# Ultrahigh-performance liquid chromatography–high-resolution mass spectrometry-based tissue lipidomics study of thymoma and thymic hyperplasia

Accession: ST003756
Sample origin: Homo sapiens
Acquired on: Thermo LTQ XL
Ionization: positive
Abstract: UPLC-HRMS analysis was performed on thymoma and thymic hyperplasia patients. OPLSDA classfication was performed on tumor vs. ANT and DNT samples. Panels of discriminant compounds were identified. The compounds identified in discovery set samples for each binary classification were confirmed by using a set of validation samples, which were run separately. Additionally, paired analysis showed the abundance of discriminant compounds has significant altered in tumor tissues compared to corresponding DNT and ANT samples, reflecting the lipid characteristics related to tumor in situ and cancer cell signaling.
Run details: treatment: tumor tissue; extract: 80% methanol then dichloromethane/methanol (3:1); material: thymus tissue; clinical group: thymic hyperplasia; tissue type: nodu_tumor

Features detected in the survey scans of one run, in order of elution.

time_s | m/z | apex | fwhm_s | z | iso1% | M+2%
712 | 788.738 | 4.7e3 | 11 | 1 | 46 | -
713 | 904.581 | 1.0e4 | 20 | 1 | 50 | -
714 | 810.594 | 1.6e4 | 20 | 1 | 43 | -
714 | 196.826 | 8.7e3 | 10 | - | - | -
714 | 881.627 | 4.8e3 | 22 | - | - | -
715 | 197.156 | 6.6e3 | 23 | - | - | -
716 | 788.720 | 8.6e3 | 8 | 1 | 41 | -
716 | 788.505 | 6.0e3 | 19 | - | - | -
716 | 788.485 | 4.4e3 | 13 | - | - | -
717 | 788.743 | 5.0e3 | 21 | - | - | -
717 | 788.524 | 4.9e3 | 21 | - | - | -
718 | 838.628 | 2.3e4 | 20 | 1 | 35 | -
718 | 788.587 | 1.9e4 | 10 | - | - | -
718 | 785.691 | 6.5e3 | 14 | 1 | 41 | -
718 | 785.612 | 4.9e3 | 8 | - | - | -
718 | 811.705 | 4.7e3 | 18 | - | - | -
719 | 592.564 | 2.6e4 | 15 | 1 | 34 | 8
719 | 772.629 | 1.3e4 | 15 | 1 | 51 | -
719 | 811.606 | 6.0e3 | 18 | - | - | -
719 | 770.567 | 5.9e3 | 20 | - | - | -
720 | 788.680 | 1.1e4 | 12 | - | - | -
720 | 637.621 | 1.0e4 | 15 | 1 | 43 | -
720 | 618.579 | 6.2e3 | 15 | 1 | 41 | -
720 | 843.690 | 5.7e3 | 19 | 1 | 53 | -
720 | 198.716 | 4.3e3 | 32 | - | - | -
721 | 789.670 | 4.7e3 | 30 | - | - | -
721 | 799.634 | 4.0e3 | 15 | - | - | -
723 | 855.612 | 7.2e3 | 20 | - | - | -
723 | 786.607 | 4.0e3 | 27 | - | - | -
724 | 118.086 | 7.6e4 | 11 | - | - | -
726 | 785.679 | 6.7e3 | 21 | - | - | -
726 | 734.603 | 5.1e3 | 21 | - | - | -
727 | 824.657 | 1.9e4 | 17 | - | - | -
727 | 798.631 | 7.3e3 | 20 | - | - | -
727 | 196.819 | 6.6e3 | 5 | - | - | -
727 | 856.615 | 4.7e3 | 12 | - | - | -
728 | 132.101 | 6.8e4 | 25 | - | - | -
728 | 690.600 | 8.7e3 | 22 | - | - | -
729 | 578.585 | 1.8e4 | 19 | 1 | 37 | -
729 | 126.054 | 8.3e3 | 66 | - | - | -
729 | 830.667 | 6.3e3 | 13 | 1 | 40 | -
729 | 644.595 | 4.3e3 | 15 | - | - | -
731 | 730.572 | 6.9e3 | 15 | - | - | -
732 | 825.660 | 9.0e3 | 15 | - | - | -
733 | 174.160 | 7.8e4 | 26 | - | - | -
733 | 196.826 | 6.5e3 | 8 | - | - | -
737 | 145.169 | 7.0e4 | 6 | - | - | -
737 | 594.579 | 1.3e4 | 17 | - | - | -
739 | 115.122 | 5.4e4 | 158 | - | - | -
739 | 240.180 | 7.0e3 | 97 | - | - | -
739 | 196.822 | 5.6e3 | 7 | - | - | -
740 | 1168.789 | 4.1e4 | 17 | 1 | 66 | 23
740 | 840.644 | 1.2e4 | 26 | 1 | 50 | -
740 | 595.582 | 5.1e3 | 19 | - | - | -
741 | 113.107 | 7.0e4 | 68 | - | - | -
742 | 182.164 | 5.5e3 | 48 | - | - | -
743 | 185.164 | 5.0e3 | 93 | - | - | -
745 | 111.091 | 5.0e4 | 112 | - | - | -
745 | 754.571 | 6.4e3 | 20 | - | - | -
746 | 100.111 | 2.1e4 | 234 | - | - | -
747 | 159.149 | 4.8e3 | 26 | - | - | -
748 | 143.154 | 1.3e4 | 107 | - | - | -
748 | 184.180 | 1.1e4 | 111 | - | - | -
749 | 113.107 | 7.2e4 | 9 | 1 | 4 | -
749 | 115.122 | 5.4e4 | 14 | - | - | -
749 | 646.611 | 4.2e4 | 22 | 1 | 35 | -
749 | 141.138 | 7.3e3 | 17 | - | - | -
749 | 856.683 | 5.0e3 | 22 | - | - | -
750 | 145.169 | 7.4e4 | 6 | 1 | 5 | -
750 | 196.824 | 5.4e3 | 11 | - | - | -
755 | 113.107 | 7.2e4 | 16 | - | - | -
755 | 847.685 | 5.0e3 | 16 | - | - | -
757 | 145.169 | 7.2e4 | 19 | - | - | -
758 | 167.012 | 9.2e3 | 118 | - | - | -
759 | 610.622 | 1.1e4 | 16 | 1 | 32 | -
759 | 822.596 | 4.6e3 | 18 | - | - | -
763 | 814.672 | 5.5e3 | 16 | - | - | -
763 | 565.563 | 4.3e3 | 18 | - | - | -
763 | 605.525 | 4.0e3 | 18 | - | - | -
765 | 772.582 | 3.0e4 | 35 | 1 | 36 | -
765 | 756.632 | 2.2e4 | 18 | - | - | -
765 | 768.547 | 1.0e4 | 16 | - | - | -
765 | 791.623 | 8.0e3 | 17 | 1 | 48 | -
765 | 643.631 | 5.8e3 | 66 | - | - | -
766 | 950.507 | 4.9e3 | 17 | 1 | 56 | -
766 | 862.534 | 4.6e3 | 16 | 1 | 57 | -
766 | 198.713 | 4.1e3 | 14 | - | - | -
766 | 273.493 | 4.0e3 | 29 | - | - | -
767 | 796.581 | 7.5e3 | 20 | 1 | 54 | -
767 | 746.593 | 6.1e3 | 21 | - | - | -
767 | 776.612 | 4.6e3 | 24 | - | - | -
768 | 801.689 | 4.8e3 | 17 | 1 | 43 | -
768 | 746.603 | 4.6e3 | 19 | 1 | 50 | -
769 | 757.635 | 8.5e3 | 16 | - | - | -
771 | 1169.821 | 4.2e3 | 15 | 1 | 76 | -
771 | 605.512 | 4.2e3 | 11 | - | - | -
773 | 115.122 | 5.2e4 | 8 | - | - | -
773 | 1152.793 | 5.7e3 | 18 | - | - | -
776 | 1006.736 | 2.3e4 | 18 | 1 | 60 | 19
776 | 114.091 | 1.1e4 | 144 | - | - | -
777 | 115.122 | 5.1e4 | 9 | 1 | 5 | -
777 | 568.564 | 7.6e3 | 23 | - | - | -
777 | 808.662 | 6.4e3 | 17 | 1 | 58 | -
777 | 275.277 | 4.0e3 | 78 | - | - | -
779 | 132.101 | 7.1e4 | 19 | - | - | -
779 | 186.043 | 1.0e4 | 151 | - | - | -
779 | 824.648 | 4.3e3 | 18 | - | - | -
780 | 265.007 | 7.3e3 | 117 | - | - | -
780 | 194.117 | 4.1e3 | 78 | - | - | -
781 | 113.107 | 7.1e4 | 15 | - | - | -
781 | 196.154 | 6.6e3 | 84 | - | - | -
781 | 196.825 | 6.0e3 | 43 | - | - | -
782 | 460.267 | 9.3e3 | 142 | - | - | -
782 | 812.612 | 4.4e3 | 19 | - | - | -
783 | 156.149 | 4.1e3 | 48 | - | - | -
784 | 145.169 | 7.7e4 | 24 | - | - | -
784 | 102.125 | 4.0e3 | 5 | - | - | -
785 | 141.113 | 1.3e4 | 114 | - | - | -
785 | 294.981 | 5.7e3 | 109 | - | - | -
785 | 716.615 | 5.6e3 | 21 | 1 | 52 | -
785 | 123.091 | 4.7e3 | 90 | - | - | -
785 | 196.826 | 4.6e3 | 9 | - | - | -
787 | 195.122 | 1.2e4 | 130 | - | - | -
787 | 103.122 | 1.2e4 | 118 | - | - | -
787 | 761.649 | 9.4e3 | 21 | 1 | 42 | 14
789 | 116.143 | 4.4e4 | 239 | - | - | -
789 | 139.122 | 2.3e4 | 130 | - | - | -
789 | 384.934 | 8.2e3 | 135 | - | - | -
789 | 174.127 | 4.1e3 | 10 | - | - | -
790 | 117.138 | 2.7e4 | 137 | - | - | -
791 | 130.158 | 2.3e4 | 134 | - | - | -
791 | 144.101 | 1.2e4 | 51 | - | - | -
792 | 113.107 | 7.1e4 | 8 | - | - | -
792 | 115.122 | 5.4e4 | 17 | - | - | -
793 | 151.096 | 8.2e3 | 72 | - | - | -
795 | 196.817 | 5.1e3 | 8 | - | - | -
797 | 150.112 | 7.8e3 | 38 | - | - | -
797 | 109.075 | 5.1e3 | 88 | - | - | -
798 | 145.169 | 7.5e4 | 7 | - | - | -
798 | 132.101 | 6.6e4 | 11 | - | - | -
798 | 813.681 | 1.3e4 | 22 | 1 | 47 | 15
800 | 113.107 | 6.9e4 | 7 | - | - | -
800 | 780.586 | 5.9e3 | 19 | 1 | 52 | -
802 | 612.589 | 4.5e3 | 17 | - | - | -
803 | 125.070 | 4.7e3 | 42 | - | - | -
804 | 145.169 | 7.0e4 | 6 | - | - | -
806 | 113.107 | 6.9e4 | 6 | - | - | -
806 | 196.819 | 5.1e3 | 14 | - | - | -
807 | 786.251 | 7.2e4 | 18 | 1 | 57 | 36
808 | 773.651 | 6.2e4 | 23 | 1 | 35 | 7
808 | 168.122 | 8.8e3 | 130 | - | - | -
809 | 789.248 | 1.1e4 | 19 | 1 | 31 | 15
809 | 772.617 | 6.7e3 | 27 | - | - | -
809 | 196.820 | 5.7e3 | 19 | - | - | -
809 | 580.563 | 3.9e3 | 18 | 1 | 35 | -
815 | 104.106 | 2.0e4 | 133 | - | - | -
816 | 132.101 | 7.0e4 | 14 | - | - | -
816 | 805.676 | 2.1e4 | 21 | 1 | 45 | 16
816 | 116.106 | 1.5e4 | 149 | - | - | -
816 | 1150.778 | 1.1e4 | 19 | 1 | 56 | 31
816 | 134.986 | 7.5e3 | 79 | - | - | -
817 | 125.107 | 2.5e4 | 245 | - | - | -
817 | 157.133 | 8.7e3 | 98 | - | - | -
817 | 802.628 | 8.1e3 | 24 | 1 | 53 | -
817 | 139.049 | 4.1e3 | 65 | - | - | -
819 | 145.169 | 7.4e4 | 8 | - | - | -
819 | 113.107 | 7.1e4 | 112 | - | - | -
820 | 664.621 | 1.3e4 | 15 | - | - | -
820 | 709.678 | 4.5e3 | 16 | - | - | -
821 | 825.680 | 6.1e3 | 28 | - | - | -
823 | 819.590 | 4.7e3 | 47 | - | - | -
824 | 665.624 | 4.7e3 | 19 | 1 | 24 | -
826 | 132.101 | 6.6e4 | 8 | - | - | -
826 | 964.725 | 4.7e3 | 13 | 1 | 55 | -
828 | 302.304 | 1.3e4 | 146 | - | - | -
828 | 198.713 | 4.7e3 | 31 | - | - | -
829 | 145.169 | 6.5e4 | 39 | - | - | -
829 | 850.664 | 7.7e3 | 17 | - | - | -
829 | 151.096 | 6.8e3 | 51 | - | - | -
829 | 587.541 | 6.2e3 | 12 | - | - | -
830 | 889.740 | 8.1e3 | 13 | 1 | 58 | 14
830 | 374.361 | 5.3e3 | 86 | - | - | -
830 | 359.370 | 4.8e3 | 40 | - | - | -
830 | 198.709 | 4.0e3 | 9 | - | - | -
831 | 530.345 | 2.0e4 | 136 | 1 | 31 | -
831 | 818.587 | 9.2e3 | 50 | - | - | -
831 | 801.672 | 8.4e3 | 18 | 1 | 19 | -
831 | 866.665 | 6.0e3 | 13 | 1 | 56 | -
832 | 586.538 | 1.7e4 | 13 | - | - | -
833 | 330.336 | 2.9e4 | 138 | - | - | -
833 | 196.823 | 6.3e3 | 11 | - | - | -
834 | 782.603 | 1.7e4 | 12 | 1 | 45 | -
834 | 857.707 | 9.9e3 | 19 | 1 | 54 | -
834 | 829.676 | 7.6e3 | 17 | 1 | 54 | -
834 | 764.636 | 5.6e3 | 16 | - | - | -
834 | 480.306 | 5.6e3 | 11 | - | - | -
834 | 793.672 | 4.8e3 | 20 | - | - | -
834 | 124.038 | 4.0e3 | 9 | - | - | -
835 | 762.597 | 1.8e4 | 13 | 1 | 44 | 14
836 | 665.490 | 6.3e3 | 12 | 1 | 44 | -
836 | 331.339 | 4.9e3 | 78 | - | - | -
836 | 804.663 | 4.2e3 | 11 | - | - | -
836 | 1182.803 | 4.0e3 | 13 | 1 | 68 | -
837 | 617.509 | 1.3e4 | 11 | 1 | 41 | -
837 | 818.668 | 1.1e4 | 10 | 1 | 51 | 18
837 | 792.667 | 9.7e3 | 19 | - | - | -
837 | 824.649 | 8.5e3 | 16 | 1 | 59 | -
839 | 196.828 | 5.4e3 | 8 | - | - | -
840 | 988.726 | 2.1e4 | 12 | 1 | 58 | 19
840 | 844.603 | 5.7e3 | 23 | - | - | -
841 | 876.680 | 1.5e4 | 13 | 1 | 68 | 19
841 | 643.524 | 1.1e4 | 14 | 1 | 55 | -
841 | 803.660 | 5.7e3 | 13 | - | - | -
841 | 790.651 | 5.2e3 | 10 | 1 | 52 | -
842 | 385.349 | 9.2e3 | 39 | - | - | -
842 | 659.498 | 5.5e3 | 11 | 1 | 45 | -
842 | 691.506 | 4.1e3 | 11 | - | - | -
844 | 634.611 | 2.4e4 | 10 | 1 | 34 | -
844 | 464.371 | 5.5e3 | 55 | - | - | -
844 | 552.568 | 4.5e3 | 10 | 1 | 46 | -
845 | 1134.784 | 7.9e3 | 11 | 1 | 79 | 25
845 | 780.587 | 5.1e3 | 11 | - | - | -
845 | 962.710 | 5.0e3 | 13 | 1 | 60 | -
846 | 870.699 | 2.2e4 | 10 | 1 | 49 | 15
846 | 948.782 | 7.7e3 | 14 | - | - | -
847 | 826.664 | 7.8e3 | 14 | 1 | 43 | -
847 | 760.582 | 5.4e3 | 14 | - | - | -
848 | 358.367 | 3.1e4 | 141 | - | - | -
848 | 873.746 | 1.6e4 | 8 | 1 | 44 | 12
848 | 318.299 | 5.5e3 | 138 | - | - | -
848 | 976.814 | 4.9e3 | 17 | 1 | 84 | -
848 | 851.675 | 4.3e3 | 8 | - | - | -
849 | 132.101 | 7.2e4 | 21 | - | - | -
849 | 623.643 | 5.9e4 | 9 | 1 | 35 | 6
850 | 664.585 | 3.9e4 | 7 | 1 | 29 | -
850 | 516.424 | 2.0e4 | 49 | 1 | 25 | -
850 | 1108.767 | 1.3e4 | 9 | 1 | 65 | 27
850 | 770.649 | 4.8e3 | 9 | 1 | 55 | -
851 | 692.617 | 3.2e4 | 7 | 1 | 37 | -
851 | 800.650 | 9.6e3 | 18 | - | - | -
851 | 640.574 | 8.1e3 | 6 | - | - | -
853 | 700.255 | 5.2e3 | 7 | - | - | -
853 | 416.371 | 4.4e3 | 73 | - | - | -
854 | 847.731 | 8.6e3 | 7 | 1 | 38 | -
854 | 630.616 | 7.6e3 | 9 | 1 | 49 | -
854 | 122.096 | 6.0e3 | 165 | - | - | -
856 | 716.638 | 4.1e4 | 8 | 1 | 34 | 8
856 | 688.606 | 1.4e4 | 9 | 1 | 47 | -
856 | 852.680 | 1.3e4 | 10 | 1 | 59 | -
856 | 813.796 | 6.4e3 | 13 | - | - | -
856 | 813.826 | 4.1e3 | 6 | - | - | -
858 | 883.644 | 4.2e4 | 9 | 1 | 49 | 14
858 | 835.662 | 2.9e4 | 8 | 1 | 47 | 12
858 | 972.730 | 2.4e4 | 8 | 1 | 56 | 14
858 | 854.703 | 1.3e4 | 8 | 1 | 44 | -
858 | 825.659 | 8.8e3 | 8 | 2 | 80 | -
858 | 203.423 | 7.8e3 | 15 | - | - | -
858 | 488.392 | 6.9e3 | 47 | - | - | -
858 | 1017.622 | 6.0e3 | 9 | - | - | -
858 | 756.587 | 5.3e3 | 11 | - | - | -
859 | 845.706 | 2.5e4 | 8 | - | - | -
859 | 732.587 | 1.4e4 | 8 | 1 | 31 | -
859 | 814.648 | 1.1e4 | 12 | 1 | 29 | -
859 | 951.630 | 7.2e3 | 8 | 1 | 55 | -
859 | 198.707 | 4.5e3 | 8 | - | - | -
860 | 842.659 | 1.9e4 | 12 | - | - | -
860 | 813.753 | 1.3e4 | 6 | 1 | 50 | -
860 | 813.624 | 1.1e4 | 12 | 1 | 50 | -
860 | 813.610 | 1.1e4 | 10 | - | - | -
860 | 892.675 | 8.1e3 | 9 | 1 | 56 | -
860 | 813.765 | 7.7e3 | 15 | 1 | 49 | -
861 | 808.663 | 8.7e3 | 7 | - | - | -
861 | 788.719 | 6.7e3 | 6 | - | - | -
861 | 871.730 | 5.9e3 | 8 | 1 | 87 | -
861 | 146.165 | 5.9e3 | 18 | - | - | -
861 | 813.778 | 5.6e3 | 14 | 1 | 53 | -
861 | 198.711 | 4.9e3 | 16 | - | - | -
861 | 151.061 | 3.9e3 | 44 | - | - | -
862 | 639.638 | 7.5e4 | 7 | 1 | 26 | 4
862 | 846.710 | 1.3e4 | 9 | 1 | 20 | -
862 | 991.608 | 6.0e3 | 10 | 1 | 52 | -
863 | 857.629 | 4.1e4 | 7 | 1 | 40 | 13
863 | 632.632 | 3.6e4 | 6 | 1 | 42 | -
863 | 812.651 | 9.0e3 | 9 | 2 | 73 | -
863 | 843.662 | 8.6e3 | 21 | 1 | 31 | -
863 | 196.919 | 7.0e3 | 9 | - | - | -
863 | 576.567 | 6.7e3 | 9 | 1 | 43 | -
863 | 813.597 | 6.5e3 | 15 | - | - | -
863 | 198.715 | 5.0e3 | 16 | - | - | -
863 | 794.850 | 4.4e3 | 18 | - | - | -
864 | 946.715 | 3.6e4 | 8 | 1 | 54 | 17
864 | 809.648 | 1.8e4 | 10 | 1 | 46 | 13
864 | 819.690 | 1.8e4 | 9 | 1 | 63 | 16
864 | 628.598 | 6.6e3 | 10 | - | - | -
864 | 799.644 | 5.0e3 | 5 | 2 | 74 | -
865 | 839.697 | 6.7e4 | 8 | 1 | 47 | 12
865 | 788.697 | 1.8e4 | 12 | 1 | 21 | -
865 | 196.825 | 1.0e4 | 8 | - | - | -
865 | 787.735 | 9.7e3 | 4 | 1 | 61 | -
865 | 494.563 | 7.9e3 | 45 | - | - | -
865 | 273.493 | 6.9e3 | 22 | - | - | -
865 | 866.659 | 6.2e3 | 8 | 1 | 67 | -
865 | 787.581 | 6.1e3 | 5 | - | - | -
865 | 925.615 | 4.7e3 | 11 | 1 | 62 | -
866 | 683.598 | 4.7e3 | 16 | - | - | -
866 | 782.648 | 4.3e3 | 29 | 1 | 50 | -
866 | 521.538 | 4.3e3 | 7 | - | - | -
866 | 338.341 | 4.1e3 | 68 | - | - | -
867 | 800.659 | 4.8e4 | 7 | 1 | 46 | 12
867 | 858.699 | 2.5e4 | 7 | 1 | 47 | 20
867 | 814.722 | 8.3e3 | 5 | - | - | -
867 | 780.632 | 4.8e3 | 13 | 1 | 49 | -
867 | 429.315 | 4.2e3 | 29 | - | - | -
868 | 504.512 | 1.4e4 | 8 | 1 | 33 | -
868 | 664.584 | 1.1e4 | 9 | 1 | 44 | -
868 | 692.616 | 7.4e3 | 7 | - | - | -
868 | 642.577 | 5.0e3 | 5 | - | - | -
868 | 704.579 | 4.4e3 | 16 | - | - | -
869 | 924.741 | 4.9e4 | 7 | 1 | 67 | 17
869 | 896.709 | 2.0e4 | 7 | 1 | 71 | 21
869 | 682.631 | 1.6e4 | 6 | 1 | 42 | -
869 | 852.689 | 1.2e4 | 6 | - | - | -
869 | 602.584 | 9.6e3 | 10 | 1 | 57 | -
869 | 609.627 | 9.1e3 | 21 | - | - | -
869 | 632.606 | 6.2e3 | 37 | 1 | 45 | -
869 | 198.717 | 5.5e3 | 15 | - | - | -
869 | 663.450 | 4.1e3 | 19 | - | - | -
870 | 868.676 | 7.8e3 | 8 | 1 | 60 | -
870 | 136.061 | 7.2e3 | 34 | - | - | -
870 | 470.418 | 6.0e3 | 20 | - | - | -
870 | 654.564 | 4.7e3 | 36 | 1 | 45 | -
870 | 794.862 | 4.1e3 | 16 | - | - | -
870 | 185.164 | 3.9e3 | 34 | - | - | -
871 | 622.612 | 5.5e4 | 6 | 1 | 32 | -
871 | 780.668 | 7.6e3 | 20 | - | - | -
871 | 151.061 | 4.9e3 | 23 | - | - | -
871 | 654.600 | 4.8e3 | 9 | - | - | -
871 | 626.569 | 4.6e3 | 11 | - | - | -
872 | 698.252 | 3.4e4 | 12 | 1 | 58 | 30
872 | 544.455 | 2.2e4 | 56 | 1 | 25 | -
872 | 1196.819 | 9.4e3 | 8 | 1 | 84 | 23
872 | 832.682 | 6.6e3 | 7 | 1 | 71 | -
872 | 530.527 | 5.7e3 | 8 | - | - | -
872 | 635.641 | 5.5e3 | 20 | 1 | 51 | -
873 | 800.613 | 2.9e4 | 7 | 1 | 47 | 12
873 | 806.683 | 6.6e3 | 13 | 1 | 45 | -
873 | 198.718 | 5.7e3 | 19 | - | - | -
873 | 1170.805 | 4.4e3 | 9 | 1 | 60 | -
874 | 708.611 | 3.3e4 | 7 | 1 | 45 | 11
874 | 680.579 | 1.5e4 | 8 | 1 | 42 | -
874 | 956.788 | 9.7e3 | 12 | 1 | 69 | -
874 | 928.756 | 7.7e3 | 13 | 1 | 54 | -
874 | 855.735 | 7.5e3 | 8 | 1 | 76 | -
874 | 172.133 | 5.9e3 | 30 | - | - | -
874 | 658.622 | 5.7e3 | 21 | - | - | -
874 | 777.777 | 5.1e3 | 13 | 1 | 57 | -
874 | 832.660 | 4.4e3 | 8 | - | - | -
874 | 954.773 | 4.1e3 | 17 | 1 | 73 | -
874 | 990.828 | 4.0e3 | 9 | - | - | -
876 | 842.704 | 2.1e4 | 7 | 1 | 39 | -
876 | 734.626 | 1.4e4 | 6 | 1 | 46 | -
876 | 824.612 | 1.3e4 | 7 | 1 | 60 | -
876 | 718.595 | 1.0e4 | 30 | - | - | -
876 | 952.815 | 8.5e3 | 8 | 1 | 51 | -
876 | 924.783 | 7.2e3 | 14 | 1 | 54 | -
876 | 760.641 | 7.0e3 | 7 | - | - | -
876 | 706.595 | 6.5e3 | 7 | 1 | 36 | -
876 | 726.676 | 5.5e3 | 8 | - | - | -
876 | 778.652 | 4.4e3 | 16 | - | - | -
877 | 725.674 | 7.3e3 | 8 | - | - | -
877 | 592.600 | 4.4e3 | 7 | - | - | -
877 | 752.637 | 4.0e3 | 16 | 1 | 50 | -
878 | 134.986 | 8.8e3 | 105 | - | - | -
878 | 768.668 | 7.8e3 | 16 | 1 | 50 | -
878 | 740.636 | 5.1e3 | 16 | 1 | 54 | -
878 | 638.653 | 4.7e3 | 12 | - | - | -
878 | 806.645 | 4.2e3 | 6 | 1 | 53 | -
879 | 522.595 | 2.0e4 | 23 | 1 | 42 | -
879 | 572.486 | 1.5e4 | 28 | - | - | -
879 | 661.641 | 9.4e3 | 30 | - | - | -
879 | 836.692 | 4.8e3 | 8 | - | - | -
879 | 196.154 | 4.7e3 | 60 | - | - | -
879 | 922.767 | 4.4e3 | 28 | - | - | -
879 | 1034.765 | 4.4e3 | 6 | 1 | 76 | -
880 | 250.955 | 5.3e4 | 266 | - | - | -
880 | 794.684 | 3.8e4 | 10 | 1 | 45 | 8
880 | 766.652 | 1.5e4 | 14 | 1 | 50 | -
880 | 1046.782 | 4.1e3 | 17 | - | - | -
882 | 789.682 | 7.2e4 | 7 | 1 | 37 | 9
882 | 860.268 | 5.5e4 | 5 | 1 | 65 | 41
882 | 532.543 | 7.0e3 | 10 | 1 | 33 | -
882 | 848.623 | 5.3e3 | 10 | - | - | -
883 | 820.699 | 2.5e4 | 10 | 1 | 41 | 12
883 | 660.637 | 2.3e4 | 27 | - | - | -
883 | 711.694 | 1.6e4 | 7 | 1 | 52 | -
883 | 950.798 | 1.2e4 | 15 | 1 | 47 | -
883 | 267.982 | 1.1e4 | 320 | - | - | -
883 | 792.667 | 1.0e4 | 14 | 1 | 64 | -
883 | 573.489 | 6.8e3 | 21 | - | - | -
883 | 794.849 | 4.6e3 | 18 | - | - | -
